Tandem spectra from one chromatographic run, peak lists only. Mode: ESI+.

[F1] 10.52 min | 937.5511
large [20-100%]: [935.534	937.550]
small [0-20%]: [143.106	283.257	307.262	321.025	365.141	395.016	396.028	413.033	414.038	469.101	470.105	472.110	526.156	870.433	934.693	934.756	935.638]

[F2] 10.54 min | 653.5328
large [20-100%]: [337.105	651.516	653.533]
small [0-20%]: [282.279	338.108]

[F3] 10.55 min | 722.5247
large [20-100%]: [175.133	283.261	284.263	720.634]
small [0-20%]: [115.074	117.091	157.120	186.124	215.159	233.175	244.164	273.190	291.217	389.246	411.362	438.285	447.292	505.336	563.376	621.413	679.464	719.513]

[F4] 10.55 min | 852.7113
large [20-100%]: [283.262	284.265	852.709]
small [0-20%]: [85.103	123.075	125.141	183.211	260.239	263.166	271.265	285.272	307.260	333.207	337.100	415.336	564.393	567.434	568.440	849.560	849.680	850.635	850.706]

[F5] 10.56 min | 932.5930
large [20-100%]: [395.022	413.036	467.076	469.096	525.158	526.163	655.294]
small [0-20%]: [337.106	393.008	411.013	412.022	414.038	463.364	470.103	523.153	581.223	599.224	711.362	841.498	842.503	929.599	929.675]

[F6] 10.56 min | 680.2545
large [20-100%]: [337.104	365.135]
small [0-20%]: [283.259	284.263	338.107	366.139	677.495]

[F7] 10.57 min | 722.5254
large [20-100%]: [175.132	233.172	283.262	720.635]
small [0-20%]: [115.076	117.092	157.121	159.135	186.121	199.166	244.161	273.187	284.268	291.216	389.252	390.256	447.296	448.299	505.331	563.378	679.459	719.504]

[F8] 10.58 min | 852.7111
large [20-100%]: [283.262	284.266	852.712]
small [0-20%]: [307.258	567.430	567.456	849.635	850.694]

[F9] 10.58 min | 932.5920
large [20-100%]: [395.023	411.020	413.033	414.032	467.076	469.097	525.158	526.169	581.224	711.352	841.486	929.663]
small [0-20%]: [309.279	393.013	470.085	523.149	524.152	654.283	655.290	712.352	928.730	930.713]

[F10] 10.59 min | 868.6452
large [20-100%]: [117.092	157.124	175.133	186.121	215.147	233.174	244.163	273.185	291.215	302.207	309.229	447.293	505.334	563.377	621.418	679.458	737.495	795.542	865.683	866.686	868.644]
small [0-20%]: [465.337]

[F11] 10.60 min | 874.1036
large [20-100%]: [117.089	175.133	186.125	244.165	273.188	291.215	389.248	447.295	505.335	561.411	562.421	563.382	621.409	679.462	871.122	871.624	872.122	874.100]
small [0-20%]: [157.124	233.178	302.210	737.496]

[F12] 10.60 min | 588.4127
large [20-100%]: [117.095	175.132	199.170	233.177	301.146	302.137	305.210	313.201	317.174	319.189	334.203	389.253	395.361	397.346	429.294	447.304	448.296	467.315	503.324	563.382	585.421	586.426]

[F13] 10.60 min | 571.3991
large [20-100%]: [315.156	571.396]
small [0-20%]: [123.080	125.095	133.098	146.097	156.022	217.156	239.230	264.271	271.249	291.127	309.275	316.159	317.172	337.093	343.214	415.310	417.331	568.431	569.423	569.468]

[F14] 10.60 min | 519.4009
large [20-100%]: [235.129	519.399]
small [0-20%]: [161.098	163.106	165.013	195.168	203.127	209.115	231.134	233.072	234.116	261.128	261.266	309.135	311.051	337.110	363.280	447.297	479.368	483.186	517.301	517.438]

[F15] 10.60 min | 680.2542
large [20-100%]: [337.104	365.135]
small [0-20%]: [199.168	283.263	284.266	338.111	366.138]

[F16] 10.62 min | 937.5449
large [20-100%]: [937.546]
small [0-20%]: [133.083	221.137	261.262	283.261	284.264	289.243	307.260	323.253	395.367	396.023	413.026	414.029	465.344	469.085	869.675	933.611	934.708	934.749	935.528	935.668	935.719]

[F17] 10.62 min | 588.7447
large [20-100%]: [109.064	117.090	149.059	186.120	233.176	279.228	301.135	307.187	317.176	331.208	371.237	389.246	397.345	411.365	412.362	438.281	458.298	504.323	505.330	563.377	585.413	586.409]

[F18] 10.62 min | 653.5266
large [20-100%]: [337.102	653.530]
small [0-20%]: [338.107	651.511]

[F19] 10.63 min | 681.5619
large [20-100%]: [337.103	365.133	366.135	681.562]
small [0-20%]: [199.168	338.107]

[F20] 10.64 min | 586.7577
large [20-100%]: [233.173	389.252	397.347	398.350	411.359	447.288	563.373]
small [0-20%]: [97.067	117.090	157.124	175.134	291.220	303.157	317.168	329.191	331.205	387.237	412.362	445.277	503.312	505.335	521.418]

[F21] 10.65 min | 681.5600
large [20-100%]: [337.104	365.135	366.138	681.561]
small [0-20%]: [199.168	338.107	367.141	679.522]

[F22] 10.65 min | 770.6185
large [20-100%]: [770.617]
small [0-20%]: [119.086	133.095	175.141	176.128	200.154	239.239	283.267	284.253	351.227	388.260	411.360	412.374	484.264	485.317	548.354	629.405	633.433	767.480	767.583	768.617	768.662]

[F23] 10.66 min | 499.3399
large [20-100%]: [499.336]
small [0-20%]: [111.080	114.016	187.099	235.135	261.218	267.272	360.220	365.128	369.349	496.252	496.399]

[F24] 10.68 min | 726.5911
large [20-100%]: [117.090	199.167	389.252	447.291	467.309	496.327	563.375	679.458	724.587	726.592]
small [0-20%]: [115.075	331.209	409.272	438.289	439.294	448.290	467.806	505.334	506.341	583.894	680.462	723.577]

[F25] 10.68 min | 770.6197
large [20-100%]: [767.589	770.615]
small [0-20%]: [88.053	157.126	209.140	216.925	221.131	226.923	233.168	283.262	284.268	297.226	337.091	359.274	396.378	437.360	607.421	726.493	766.623	768.500	768.548	768.615]

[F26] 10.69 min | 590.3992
large [20-100%]: [199.170	371.232	447.290	587.543	588.426	588.556	590.394]
small [0-20%]: [115.077	233.172	283.276	303.153	313.202	319.193	342.210	389.250	438.289	448.290	496.324	505.333	561.347	563.364	587.424]

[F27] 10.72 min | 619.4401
large [20-100%]: [209.075	617.440	619.445]
small [0-20%]: [95.132	133.107	159.137	163.148	167.112	193.123	209.104	210.083	269.246	270.244	283.261	287.285	305.204	308.268	336.209	347.211	361.205	393.358	485.336]

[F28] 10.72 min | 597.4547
large [20-100%]: [167.107	183.101	195.101	315.160	317.167	411.358]
small [0-20%]: [107.097	139.075	151.115	153.089	165.092	169.087	170.072	184.102	265.272	277.179	319.221	327.323	412.362	423.357	594.258	595.496]

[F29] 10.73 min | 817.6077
large [20-100%]: [115.076	117.091	157.122	175.131	215.164	233.174	313.202	337.102	447.296	467.314	499.342	500.336	501.337	505.325	563.378	652.594	679.455	737.499	813.645	814.656	815.591	815.656]

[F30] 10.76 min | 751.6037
large [20-100%]: [310.279	311.292	749.535	751.606]
small [0-20%]: [91.056	147.115	167.102	231.184	239.144	283.262	307.262	309.280	312.294	353.236	361.239	411.359	425.267	444.266	461.293	725.844	748.524	749.665]

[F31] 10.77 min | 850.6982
large [20-100%]: [307.262]
small [0-20%]: [177.163	191.184	227.238	263.239	271.262	283.258	284.266	308.263	309.283	315.288	323.261	351.294	439.349	565.426	566.429	847.643	847.678	848.551	848.588	848.663	850.701]

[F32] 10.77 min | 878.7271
large [20-100%]: [309.280	310.286	878.728]
small [0-20%]: [117.094	151.110	175.131	192.158	227.812	231.160	233.175	278.862	295.188	311.291	315.286	360.190	441.319	457.289	563.419	874.600	874.666	875.108	875.643]

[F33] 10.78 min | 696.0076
large [20-100%]: [115.112	173.152	213.184	214.150	227.200	231.195	233.174	377.229	395.238	693.504	693.554	693.583	694.498]
small [0-20%]: [111.082	153.125	195.129	293.210	295.190	377.328	381.108	396.242	429.280]

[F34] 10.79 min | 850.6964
large [20-100%]: [177.111	283.262	307.260	323.254	850.697]
small [0-20%]: [131.069	229.199	233.176	283.177	308.264	309.270	324.264	337.100	351.293	396.295	413.374	414.378	565.421	633.441	847.668	848.602	848.683]

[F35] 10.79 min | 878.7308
large [20-100%]: [309.278	878.728]
small [0-20%]: [117.090	145.106	175.129	177.115	247.159	291.214	309.241	310.280	353.304	493.329	563.434	623.508	672.525	874.607	875.103	875.637	875.692	875.740	876.634	876.691]

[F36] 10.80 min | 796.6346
large [20-100%]: [309.277	311.289	312.294	796.628]
small [0-20%]: [111.080	121.106	133.085	135.115	161.137	200.080	227.197	313.302	337.102	351.213	352.180	360.110	371.243	421.345	792.710	793.568	793.619	794.652]

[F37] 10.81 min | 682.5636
large [20-100%]: [337.104	365.134	366.138	682.566]
small [0-20%]: [338.106	367.138	369.241	401.229	615.520	679.481	680.476	680.568]

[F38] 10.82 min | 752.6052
large [20-100%]: [749.608	752.607]
small [0-20%]: [135.117	145.098	157.103	161.124	170.107	175.147	267.162	308.194	311.289	312.297	317.177	410.251	465.328	471.290	499.266	615.497	616.495	749.532	750.493	750.565]

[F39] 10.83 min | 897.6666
large [20-100%]: [115.075	117.092	133.084	133.098	157.123	175.131	233.173	273.193	291.210	307.262	329.246	389.255	407.291	447.300	616.464	679.454	764.558	893.717	894.726	895.660	895.726	897.665]

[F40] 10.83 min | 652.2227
large [20-100%]: [337.104]
small [0-20%]: [338.104]

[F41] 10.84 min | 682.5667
large [20-100%]: [337.103	338.107	365.136	366.140	682.565]
small [0-20%]: [173.135	239.158	367.142	399.218	401.227	429.262	615.455	615.491	679.555	680.540]

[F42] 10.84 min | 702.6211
large [20-100%]: [309.276	311.290	365.133]
small [0-20%]: [117.089	163.079	167.141	264.268	310.285	323.259	339.282	387.249	390.286	404.245	417.243	419.238	631.445	698.988	699.492	699.535	699.996	700.525	702.616]

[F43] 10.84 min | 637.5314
large [20-100%]: [337.102	635.459	637.539]
small [0-20%]: [109.101	158.965	167.110	194.124	210.123	211.094	227.203	228.204	284.269	293.168	323.157	325.190	327.228	343.223	383.215	423.382	505.408	634.440	635.557]

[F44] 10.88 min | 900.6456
large [20-100%]: [117.089	157.121	159.138	175.131	186.122	233.172	244.166	273.185	291.216	302.201	331.226	389.257	447.296	563.376	621.422	764.569	795.535	897.671	898.171	898.666	898.726	900.645]

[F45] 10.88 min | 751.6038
large [20-100%]: [311.293	751.602]
small [0-20%]: [133.085	207.130	209.123	281.242	283.259	309.289	310.278	312.292	365.133	412.362	443.270	465.332	681.534	748.546	748.610	748.672	749.515	749.544	749.613	749.672]

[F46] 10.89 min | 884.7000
large [20-100%]: [227.198	882.674	884.697]
small [0-20%]: [97.099	133.089	149.098	205.121	211.138	227.240	228.200	331.194	371.258	430.472	463.379	573.413	724.661	880.608	880.674	881.092	881.617	881.687	882.562]

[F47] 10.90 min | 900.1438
large [20-100%]: [99.081	115.073	117.092	157.121	175.132	186.124	215.146	233.174	235.158	244.164	272.176	273.191	291.217	302.203	447.292	563.389	621.429	679.460	737.494	897.668	898.171	900.139]

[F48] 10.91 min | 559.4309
large [20-100%]: [261.143	275.157	559.429]
small [0-20%]: [93.073	95.077	107.083	131.054	137.051	149.133	151.073	153.097	157.101	227.149	227.205	262.134	276.165	303.190	305.165	389.255	411.364	500.350	557.418]

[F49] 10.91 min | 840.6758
large [20-100%]: [227.199	840.667]
small [0-20%]: [105.068	127.107	133.089	225.179	228.202	271.263	315.292	327.198	337.111	365.135	412.384	439.244	496.830	641.464	775.550	836.735	837.603	837.649	837.701	838.645]

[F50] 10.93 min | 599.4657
large [20-100%]: [317.171	411.361	412.364]

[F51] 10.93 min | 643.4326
large [20-100%]: [233.075	643.431]
small [0-20%]: [150.138	167.104	181.049	235.064	253.068	283.257	333.170	333.198	359.221	361.198	371.250	386.237	387.275	389.230	408.334	411.365	412.355	640.480	640.506	641.481]

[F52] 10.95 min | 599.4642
large [20-100%]: [317.171	411.361	412.362]
small [0-20%]: [195.105	413.367	597.461]

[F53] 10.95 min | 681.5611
large [20-100%]: [337.103	365.135	679.548	681.560]
small [0-20%]: [283.260	284.266	338.102	366.138	643.436]

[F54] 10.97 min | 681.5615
large [20-100%]: [337.104	365.135	366.135	679.545	681.562]
small [0-20%]: [284.265	338.103	401.227]

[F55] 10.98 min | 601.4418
large [20-100%]: [317.173	319.188	411.359	412.363	601.437]
small [0-20%]: [95.090	109.104	123.118	201.126	283.269	297.239	297.275	315.150	318.174	320.187	365.137	393.353	599.491]

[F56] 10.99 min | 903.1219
large [20-100%]: [175.132	244.165	389.254	563.375	621.417	900.139	900.644	901.154	903.125]
small [0-20%]: [117.090	157.123	186.123	215.143	233.176	273.185	302.213	360.245	447.291	505.330	679.460	737.501	764.566]

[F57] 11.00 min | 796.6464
large [20-100%]: [227.198	796.645]
small [0-20%]: [99.119	127.148	133.087	183.103	228.205	271.229	311.287	365.131	381.196	729.358	793.680	794.594	794.661]

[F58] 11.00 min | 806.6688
large [20-100%]: [283.261	307.261	323.257	806.667]
small [0-20%]: [127.153	131.079	243.212	279.229	284.264	307.228	308.268	324.263	327.203	351.291	365.129	367.280	549.434	802.570	802.615	803.539	803.594	804.633]

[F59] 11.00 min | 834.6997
large [20-100%]: [309.277	310.283	764.561	765.570	834.701]
small [0-20%]: [96.095	97.102	133.087	135.117	159.118	291.162	337.100	531.396	547.403	549.426	634.581	765.441	766.567	830.578	831.579	831.680	832.603]

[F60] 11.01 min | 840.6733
large [20-100%]: [227.200	840.667]
small [0-20%]: [110.112	177.113	228.207	310.279	337.105	359.285	437.280	531.414	837.623	838.651]

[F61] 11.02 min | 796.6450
large [20-100%]: [227.200	228.202	796.643]
small [0-20%]: [133.086	163.073	221.148	227.265	229.206	243.204	277.212	310.289	312.295	359.280	369.234	421.355	459.322	617.716	621.393	725.827	793.565	793.600	794.613]

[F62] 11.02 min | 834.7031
large [20-100%]: [309.279	764.561	765.562	834.705]
small [0-20%]: [133.088	147.114	157.124	177.116	279.234	291.217	310.279	337.104	652.585	764.479	766.568	831.583	831.660	832.575	832.638	832.690]

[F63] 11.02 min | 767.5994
large [20-100%]: [283.261	284.266	764.562	765.571	767.593]
small [0-20%]: [285.268	307.260	629.453	764.659]

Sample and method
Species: Homo sapiens
Instrument: maXis
Study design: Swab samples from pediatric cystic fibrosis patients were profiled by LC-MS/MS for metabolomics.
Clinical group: pediatric cystic fibrosis
Method: maXis LC-MS/MS
Title: Pediatric CF samples
Accession: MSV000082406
